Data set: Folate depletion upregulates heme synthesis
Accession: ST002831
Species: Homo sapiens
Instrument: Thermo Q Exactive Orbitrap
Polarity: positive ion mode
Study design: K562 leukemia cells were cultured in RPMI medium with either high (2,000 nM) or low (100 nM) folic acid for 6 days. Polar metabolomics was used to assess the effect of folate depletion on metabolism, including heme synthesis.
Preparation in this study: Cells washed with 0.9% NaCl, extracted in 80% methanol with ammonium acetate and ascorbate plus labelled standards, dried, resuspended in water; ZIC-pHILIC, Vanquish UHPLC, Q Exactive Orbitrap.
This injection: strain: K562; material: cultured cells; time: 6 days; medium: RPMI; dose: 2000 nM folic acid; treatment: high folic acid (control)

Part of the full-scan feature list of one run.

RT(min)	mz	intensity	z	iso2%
10.20	249.108	1.5e5	-	-
10.20	433.332	1.3e5	-	-
10.20	72.044	1.1e5	-	-
10.23	98.984	9.2e5	-	-
10.23	239.032	3.8e5	-	-
10.23	198.040	3.5e5	-	-
10.23	104.079	2.9e5	-	-
10.23	187.024	2.7e5	-	-
10.23	105.113	2.7e5	-	-
10.23	270.045	2.3e5	-	-
10.23	652.053	2.2e5	-	-
10.23	811.132	1.9e5	-	-
10.23	113.024	1.6e5	-	-
10.23	289.067	1.5e5	-	-
10.23	100.039	1.2e5	-	-
10.23	186.149	1.2e5	-	-
10.23	123.044	1.1e5	-	-
10.23	104.100	1.1e5	-	-
10.27	204.050	1.1e6	-	-
10.27	166.065	4.6e5	-	-
10.27	174.040	3.7e5	-	-
10.27	128.034	2.5e5	-	-
10.27	260.053	1.8e5	-	-
10.27	251.000	1.7e5	-	-
10.27	127.050	1.6e5	-	-
10.27	121.069	1.5e5	-	-
10.27	157.013	1.4e5	-	-
10.27	182.085	1.3e5	-	-
10.27	248.077	1.1e5	-	-
10.31	276.119	8.5e5	-	-
10.31	104.111	6.7e5	-	-
10.31	233.066	5.2e5	-	-
10.31	155.045	4.8e5	-	-
10.31	215.055	3.6e5	-	-
10.31	260.077	2.8e5	-	-
10.31	208.082	2.2e5	-	-
10.31	365.113	2.0e5	-	-
10.31	278.124	1.6e5	-	-
10.31	234.185	1.3e5	-	-
10.31	203.184	1.3e5	-	-
10.31	117.070	1.2e5	-	-
10.31	434.574	1.0e5	-	-
10.34	188.053	4.6e5	-	-
10.34	173.056	3.9e5	-	-
10.34	262.103	3.7e5	-	-
10.34	868.139	3.2e5	-	-
10.34	492.009	2.9e5	-	-
10.34	235.093	2.0e5	-	-
10.34	309.129	1.9e5	-	-
10.34	411.067	1.7e5	-	-
10.34	157.080	1.5e5	-	-
10.34	387.095	1.5e5	-	-
10.34	228.233	1.5e5	-	-
10.34	88.076	1.4e5	-	-
10.38	349.055	4.0e5	-	-
10.38	222.029	1.4e5	-	-
10.38	346.047	1.3e5	-	-
10.38	603.094	1.0e5	-	-
10.42	144.048	1.3e6	-	-
10.42	191.067	1.1e6	-	-
10.42	129.139	4.2e5	-	-
10.42	137.046	3.1e5	-	-
10.42	104.112	2.9e5	-	-
10.42	175.072	2.6e5	-	-
10.42	187.072	2.2e5	-	-
10.42	192.087	2.0e5	-	-
10.42	110.071	2.0e5	-	-
10.42	123.041	1.9e5	-	-
10.42	347.168	1.8e5	-	-
10.42	200.103	1.7e5	-	-
10.42	231.027	1.7e5	-	-
10.42	262.151	1.1e5	-	-
10.42	185.092	1.0e5	-	-
10.45	213.048	1.5e6	1	-
10.45	234.077	5.9e5	-	-
10.45	263.013	5.3e5	-	-
10.45	229.022	3.5e5	-	-
10.45	236.124	3.4e5	-	-
10.45	72.081	3.0e5	-	-
10.45	711.937	2.8e5	-	-
10.45	250.051	2.4e5	-	-
10.45	89.107	2.0e5	-	-
10.45	215.223	1.8e5	-	-
10.45	278.987	1.6e5	-	-
10.45	303.178	1.4e5	-	-
10.45	159.117	1.0e5	-	-
10.49	293.085	4.2e5	-	-
10.49	144.982	1.8e5	-	-
10.49	112.112	1.4e5	-	-
10.52	131.118	1.1e6	1	-
10.52	114.092	7.1e5	-	-
10.52	232.141	3.0e5	-	-
10.52	142.027	2.9e5	-	-
10.52	318.080	1.9e5	-	-
10.52	123.075	1.9e5	-	-
10.52	97.029	1.8e5	-	-
10.52	158.166	1.6e5	-	-
10.52	253.009	1.6e5	-	-
10.52	252.048	1.6e5	-	-
10.52	290.085	1.4e5	-	-
10.52	284.086	1.3e5	-	-
10.52	261.156	1.3e5	-	-
10.52	212.056	1.2e5	-	-
10.52	213.016	1.1e5	-	-
10.52	202.035	1.0e5	-	-
10.56	307.077	2.2e5	-	-
10.56	161.056	2.1e5	-	-
10.60	221.077	2.7e5	-	-
10.60	664.608	1.5e5	-	-
10.60	263.054	1.2e5	-	-
10.60	278.087	1.2e5	-	-
10.63	618.325	5.1e5	-	-
10.63	285.072	4.0e5	-	-
10.63	201.051	3.2e5	-	-
10.63	482.997	2.9e5	-	-
10.63	296.098	2.7e5	-	-
10.63	711.864	2.6e5	-	-
10.63	145.050	2.4e5	-	-
10.63	209.060	2.4e5	-	-
10.63	288.072	2.4e5	-	-
10.63	500.024	2.3e5	-	-
10.63	268.103	2.2e5	-	-
10.63	239.070	1.7e5	-	-
10.63	207.062	1.7e5	-	-
10.63	319.161	1.6e5	-	-
10.63	260.053	1.2e5	-	-
10.63	766.547	1.2e5	-	-
10.63	127.039	1.1e5	-	-
10.63	214.181	1.0e5	-	-
10.67	390.104	8.8e5	1	-
10.67	243.027	8.5e5	-	-
10.67	617.949	8.2e5	-	-
10.67	177.051	7.8e5	-	-
10.67	283.019	6.8e5	-	-
10.67	244.045	2.7e5	-	-
10.67	275.088	2.5e5	-	-
10.67	351.140	2.1e5	-	-
10.67	712.221	1.7e5	-	-
10.67	116.034	1.6e5	-	-
10.67	504.966	1.5e5	-	-
10.67	240.143	1.3e5	-	-
10.67	227.055	1.2e5	-	-
10.67	306.082	1.1e5	-	-
10.67	328.065	1.0e5	-	-
10.67	305.001	1.0e5	-	-
10.67	150.998	1.0e5	-	-
10.71	362.072	6.5e5	1	-
10.71	184.065	4.2e5	-	-
10.71	109.029	3.0e5	-	-
10.71	357.056	2.9e5	-	-
10.71	220.082	1.5e5	-	-
10.71	433.332	1.0e5	-	-
10.71	109.076	1.0e5	-	-
10.74	706.084	6.7e5	-	-
10.74	132.066	4.4e5	-	-
10.74	309.129	4.3e5	-	-
10.74	245.057	2.8e5	-	-
10.74	133.061	2.3e5	-	-
10.74	823.763	2.1e5	-	-
10.74	114.066	1.7e5	-	-
10.74	712.007	1.7e5	-	-
10.74	830.676	1.7e5	-	-
10.74	290.146	1.3e5	-	-
10.74	232.082	1.3e5	-	-
10.74	308.073	1.1e5	-	-
10.74	448.110	1.0e5	-	-
10.74	178.071	1.0e5	-	-
10.78	372.104	5.1e5	-	-
10.78	248.088	4.2e5	-	-
10.78	706.370	3.7e5	-	-
10.78	367.028	3.2e5	-	-
10.78	345.045	2.8e5	-	-
10.78	233.113	2.4e5	-	-
10.78	134.027	1.6e5	-	-
10.78	195.038	1.6e5	-	-
10.78	257.077	1.5e5	-	-
10.78	313.030	1.4e5	-	-
10.78	452.134	1.1e5	-	-
10.78	786.600	1.1e5	-	-
10.78	291.012	1.0e5	-	-
10.81	383.116	1.2e6	-	-
10.81	273.037	8.3e5	-	-
10.81	244.079	8.0e5	-	-
10.81	618.200	7.8e5	-	-
10.81	617.823	7.1e5	-	-
10.81	339.097	6.9e5	-	-
10.81	618.074	6.9e5	-	-
10.81	706.227	5.3e5	-	-
10.81	705.940	5.2e5	-	-
10.81	360.140	5.1e5	-	-
10.81	184.066	5.0e5	-	-
10.81	276.071	4.9e5	-	-
10.81	303.082	4.1e5	-	-
10.81	706.513	3.5e5	-	-
10.81	179.049	3.1e5	-	-
10.81	617.698	2.6e5	-	-
10.81	618.451	2.3e5	-	-
10.81	247.048	2.2e5	-	-
10.81	741.905	1.6e5	-	-
10.81	315.034	1.5e5	-	-
10.81	706.655	1.4e5	-	-
10.81	823.931	1.4e5	-	-
10.81	316.994	1.3e5	-	-
10.81	254.087	1.2e5	-	-
10.81	194.066	1.1e5	-	-
10.81	217.107	1.1e5	-	-
10.81	306.075	1.0e5	-	-
10.81	232.600	1.0e5	-	-
10.81	766.697	9.9e4	-	-
10.85	228.051	9.3e5	1	-
10.85	620.074	5.2e5	-	-
10.85	214.091	5.2e5	-	-
10.85	184.082	4.6e5	-	-
10.85	399.081	4.3e5	-	-
10.85	447.068	4.3e5	-	-
10.85	336.104	3.8e5	-	-
10.85	437.134	3.3e5	-	-
10.85	184.081	3.3e5	-	-
10.85	324.059	3.1e5	-	-
10.85	619.948	2.9e5	-	-
10.85	261.037	2.7e5	-	-
10.85	708.368	2.7e5	-	-
10.85	187.035	2.5e5	-	-
10.85	705.797	2.3e5	-	-
10.85	708.512	2.3e5	-	-
10.85	643.927	2.3e5	-	-
10.85	274.056	1.8e5	-	-
10.85	183.113	1.7e5	-	-
10.85	386.147	1.5e5	-	-
10.85	184.086	1.5e5	-	-
10.85	150.055	1.4e5	-	-
10.85	231.061	1.4e5	-	-
10.85	333.094	1.4e5	-	-
10.85	169.025	1.4e5	-	-
10.85	766.776	1.3e5	-	-
10.85	261.072	1.3e5	-	-
10.85	227.067	1.3e5	-	-
10.85	823.990	1.3e5	-	-
10.85	266.088	1.2e5	-	-
10.85	255.061	1.2e5	-	-
10.85	172.116	9.9e4	-	-
10.89	348.071	1.2e6	1	-
10.89	710.035	1.1e6	1	19
10.89	726.014	9.1e5	1	-
10.89	213.099	8.8e5	-	-
10.89	219.018	6.8e5	-	-
10.89	269.029	5.7e5	-	-
10.89	301.071	5.1e5	-	-
10.89	330.093	4.9e5	-	-
10.89	363.510	3.9e5	-	-
10.89	237.028	3.3e5	-	-
10.89	619.823	2.8e5	2	-
10.89	319.077	2.6e5	-	-
10.89	708.225	2.1e5	-	-
10.89	627.950	2.1e5	-	-
10.89	244.067	1.9e5	-	-
10.89	219.006	1.5e5	-	-
10.89	218.985	1.5e5	-	-
10.89	346.125	1.3e5	-	-
10.92	428.037	1.2e6	-	-
10.92	571.000	1.1e6	1	18
10.92	198.098	8.7e5	-	-
10.92	205.082	3.9e5	-	-
10.92	293.992	3.4e5	-	-
10.92	620.198	2.5e5	-	-
10.92	194.118	2.1e5	-	-
10.92	271.056	1.8e5	-	-
10.92	410.026	1.7e5	-	-
10.92	337.088	1.5e5	-	-
10.92	119.086	1.3e5	-	-
10.92	282.484	1.2e5	-	-
10.92	258.061	1.1e5	-	-
10.96	97.992	1.2e6	-	-
10.96	586.977	8.0e5	1	-
10.96	139.018	3.9e5	-	-
10.96	507.964	2.9e5	-	-
10.96	547.000	2.4e5	-	-
10.96	794.060	2.4e5	-	-
10.96	567.970	2.4e5	-	-
10.96	219.050	2.2e5	-	-
10.96	423.118	2.1e5	-	-
10.96	560.926	1.7e5	-	-
10.96	257.112	1.5e5	-	-
10.96	302.997	1.5e5	-	-
10.96	410.123	1.4e5	-	-
10.96	177.958	1.4e5	-	-
10.96	551.954	1.3e5	-	-
10.96	130.933	1.1e5	-	-
10.99	88.039	3.7e5	-	-
10.99	693.012	2.8e5	-	-
10.99	230.030	1.7e5	-	-
10.99	737.995	1.5e5	-	-
10.99	182.045	1.5e5	-	-
10.99	912.005	1.5e5	-	-
10.99	269.053	1.5e5	-	-
10.99	309.046	1.3e5	-	-
11.03	397.166	6.2e5	-	-
11.03	171.040	4.2e5	-	-
11.03	753.972	3.5e5	-	-
11.03	216.018	2.3e5	-	-
11.03	174.992	2.0e5	-	-
11.03	207.999	1.9e5	-	-
11.03	605.009	1.2e5	-	-
11.03	241.155	1.2e5	-	-
11.03	274.972	1.1e5	-	-
11.03	139.123	1.1e5	-	-
11.03	788.614	1.1e5	-	-
11.07	314.108	1.2e6	1	-
11.07	481.124	1.1e6	1	-
11.07	176.038	6.0e5	-	-
11.07	97.029	3.0e5	-	-
11.07	567.063	3.0e5	-	-
11.07	184.082	2.5e5	-	-
11.07	186.040	2.4e5	-	-
11.07	293.098	2.1e5	-	-
11.07	304.066	1.6e5	-	-
11.07	319.114	1.6e5	-	-
11.07	274.015	1.3e5	-	-
11.07	426.992	1.2e5	-	-
11.07	260.197	1.1e5	-	-
11.07	307.077	1.1e5	-	-
11.07	184.085	1.0e5	-	-
11.07	292.982	1.0e5	-	-
11.10	621.695	1.2e6	-	-
11.10	303.048	9.2e5	1	-
11.10	393.078	8.7e5	1	-
11.10	226.056	5.6e5	-	-
11.10	621.946	3.8e5	-	-
11.10	366.096	2.8e5	-	-
11.10	358.041	1.9e5	-	-
11.10	88.076	1.1e5	-	-
11.14	231.011	9.9e5	-	-
11.14	709.649	9.7e5	-	-
11.14	269.041	6.6e5	-	-
11.14	421.109	5.4e5	-	-
11.14	589.045	3.5e5	-	-
11.14	314.098	3.4e5	-	-
11.14	993.508	2.5e5	-	-
11.14	993.707	2.5e5	-	-
11.14	184.067	1.9e5	-	-
11.14	376.051	1.8e5	-	-
11.14	257.008	1.6e5	-	-
11.14	321.129	1.3e5	-	-
11.14	722.978	1.3e5	-	-
11.14	707.000	1.1e5	-	-
11.14	340.088	1.0e5	-	-
11.17	710.365	1.5e6	-	-
11.17	372.545	1.0e6	2	-
11.17	828.424	8.7e5	-	-
11.17	744.083	8.5e5	1	-
11.17	710.508	8.3e5	-	-
11.17	191.067	7.0e5	-	-
11.17	305.062	5.8e5	-	-
11.17	149.056	3.7e5	-	-
11.17	289.114	2.7e5	-	-
11.17	538.085	2.2e5	-	-
11.17	993.307	2.1e5	-	-
11.17	364.066	1.6e5	-	-
11.17	116.034	1.5e5	-	-
11.17	527.130	1.4e5	-	-
11.17	160.024	1.1e5	-	-
11.17	78.881	1.1e5	-	-
11.17	246.985	1.0e5	-	-
11.21	177.051	1.5e6	1	-
11.21	621.069	8.2e5	1	-
11.21	827.923	7.8e5	3	-
11.21	301.067	3.3e5	-	-
11.21	993.908	1.9e5	-	-
11.21	172.061	1.6e5	-	-
11.21	509.119	1.3e5	-	-
11.21	343.041	1.1e5	-	-
11.21	78.897	1.1e5	-	-
11.25	828.090	1.1e6	-	-
11.25	827.756	3.4e5	1	-
11.25	623.820	2.3e5	-	-
11.25	415.099	1.9e5	-	-
11.25	828.925	1.7e5	-	-
11.25	713.077	1.6e5	-	-
11.25	159.040	1.2e5	-	-
11.25	994.108	1.0e5	-	-
11.25	319.161	1.0e5	-	-
11.28	631.171	1.1e6	1	-
11.28	343.054	1.1e6	1	-
11.28	712.507	9.3e5	-	-
11.28	283.019	8.8e5	-	-
11.28	623.319	8.3e5	-	-
11.28	261.037	7.8e5	-	-
11.28	621.820	7.3e5	-	-
11.28	134.045	5.6e5	-	-
11.28	711.934	5.5e5	-	-
11.28	287.088	5.4e5	-	-
11.28	408.162	5.1e5	-	-
11.28	199.033	4.7e5	-	-
11.28	158.045	3.9e5	-	-
11.28	710.652	3.7e5	-	-
11.28	457.109	3.6e5	1	-
11.28	299.051	2.2e5	-	-
11.28	269.077	2.1e5	-	-
11.28	333.058	1.7e5	-	-
11.28	241.082	1.5e5	-	-
